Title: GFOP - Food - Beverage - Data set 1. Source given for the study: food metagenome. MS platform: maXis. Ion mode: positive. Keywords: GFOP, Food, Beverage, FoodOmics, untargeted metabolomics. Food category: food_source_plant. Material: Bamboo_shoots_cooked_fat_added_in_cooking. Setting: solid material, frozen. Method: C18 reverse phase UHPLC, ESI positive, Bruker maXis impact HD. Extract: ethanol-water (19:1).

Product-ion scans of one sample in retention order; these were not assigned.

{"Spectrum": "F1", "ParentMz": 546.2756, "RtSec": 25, "masses": [85.0277,86.0974,127.0395,132.1017,145.0486,150.0584,163.0584,207.0809,279.0375,365.1023], "heights": [19.5,21.9,13.3,100.0,77.8,7.8,18.1,7.9,7.0,9.8]}

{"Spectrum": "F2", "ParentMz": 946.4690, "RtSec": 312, "masses": [391.1867,765.4026,767.4197,768.4193,946.4730], "heights": [5.2,13.2,32.8,13.1,100.0]}

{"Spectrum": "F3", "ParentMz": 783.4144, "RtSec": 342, "masses": [783.4155], "heights": [100.0]}

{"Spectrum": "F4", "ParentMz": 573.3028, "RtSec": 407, "masses": [155.0102,173.0166,313.2738,314.2771,315.2789,335.0668,513.1446], "heights": [13.2,5.6,100.0,24.8,6.9,4.9,5.9]}

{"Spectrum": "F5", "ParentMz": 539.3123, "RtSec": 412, "masses": [104.1063,146.9812,483.2468,537.3019], "heights": [4.3,6.3,35.4,100.0]}

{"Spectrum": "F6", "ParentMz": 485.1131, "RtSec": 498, "masses": [301.0645,485.1113], "heights": [5.6,100.0]}

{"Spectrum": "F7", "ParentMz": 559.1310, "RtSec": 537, "masses": [357.0645,559.1304], "heights": [7.0,100.0]}

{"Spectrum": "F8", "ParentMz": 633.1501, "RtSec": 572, "masses": [223.0605,225.0416,225.0601,285.0073,299.0618,355.0699,356.0708,357.0665,358.0663,633.1503], "heights": [2.1,2.2,2.2,2.1,1.9,3.6,1.8,4.1,2.1,100.0]}

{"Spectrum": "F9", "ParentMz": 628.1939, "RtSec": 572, "masses": [223.0631,225.0418,281.0504,285.0075,299.0615,355.0695,356.0698,357.0668,359.0273,371.0990], "heights": [51.1,23.0,18.4,33.7,40.7,100.0,31.3,26.2,30.0,28.3]}

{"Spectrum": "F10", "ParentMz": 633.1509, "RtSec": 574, "masses": [225.0587,301.0681,357.0674,358.0672,633.1492], "heights": [4.1,3.6,10.3,3.5,100.0]}

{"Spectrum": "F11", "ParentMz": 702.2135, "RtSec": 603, "masses": [223.0609,225.0419,281.0495,285.0085,299.0630,341.0144,355.0708,356.0696,359.0299,429.0873], "heights": [45.1,25.0,21.1,55.7,44.4,22.9,100.0,32.1,40.5,22.0]}

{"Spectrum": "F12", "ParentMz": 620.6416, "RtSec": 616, "masses": [331.9568,393.9688,413.9779,415.9705,455.9857,475.9927,477.9890,540.0055,541.0076,558.0174], "heights": [9.9,14.5,13.7,13.3,17.9,23.7,40.2,100.0,10.4,29.8]}

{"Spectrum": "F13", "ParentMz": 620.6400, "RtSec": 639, "masses": [331.9565,351.9585,393.9728,413.9755,415.9735,455.9881,475.9956,477.9883,540.0059,558.0157], "heights": [8.5,11.3,26.5,14.7,15.6,16.3,17.2,37.3,100.0,40.1]}

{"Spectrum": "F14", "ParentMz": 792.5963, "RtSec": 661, "masses": [190.8965,792.5965], "heights": [3.2,100.0]}

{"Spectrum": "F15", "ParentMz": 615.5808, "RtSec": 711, "masses": [615.5796], "heights": [100.0]}

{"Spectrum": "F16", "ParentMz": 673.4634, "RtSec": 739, "masses": [183.1752,383.3165,384.3176,405.2972,439.3787,461.3597,605.4744,606.4795,607.4769], "heights": [5.2,17.0,4.0,11.5,5.9,4.3,100.0,39.0,8.1]}

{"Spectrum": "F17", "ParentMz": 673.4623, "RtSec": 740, "masses": [127.1110,183.1753,383.3155,405.2955,439.3727,461.3588,605.4740,606.4773,607.4837], "heights": [4.8,4.3,11.7,8.4,5.6,5.4,100.0,40.9,7.9]}

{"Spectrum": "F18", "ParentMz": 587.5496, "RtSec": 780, "masses": [158.9600,587.5502], "heights": [4.7,100.0]}
